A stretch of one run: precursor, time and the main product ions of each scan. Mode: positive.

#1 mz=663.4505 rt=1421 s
mass	327.0720	383.1360	439.1993	440.2052	495.2619	496.2671	551.3228
Relative intensity	4	13	42	2	100	5	16

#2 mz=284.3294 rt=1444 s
mass	131.0947	133.0948	185.0987	239.0861	248.1748	257.7355	284.3264
Relative intensity	9	30	23	100	42	30	73

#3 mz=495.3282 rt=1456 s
mass	109.0975	121.0983	123.1182	133.0291	193.0636	195.0797	197.0614	209.0905	211.0719	221.0948	227.0507	228.0529	249.0887	253.0794	269.0616	270.0687	271.0721	495.3266
Relative intensity	3	3	3	3	3	6	4	5	6	3	72	3	4	4	18	23	3	100

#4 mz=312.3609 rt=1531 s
mass	107.0476	122.0579	126.0602	136.8902	137.1060	200.8455	223.0416	284.9316	296.3166	299.9546	312.3610
Relative intensity	20	12	12	2	3	1	4	3	3	1	100

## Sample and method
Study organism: Environmental
Acquired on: Agilent 6545 LC/Q-TOF
Sample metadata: treatment: EthacrynicAcid; medium: GAM medium
Data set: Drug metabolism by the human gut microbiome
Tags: Human microbiome, drug metabolism
MassIVE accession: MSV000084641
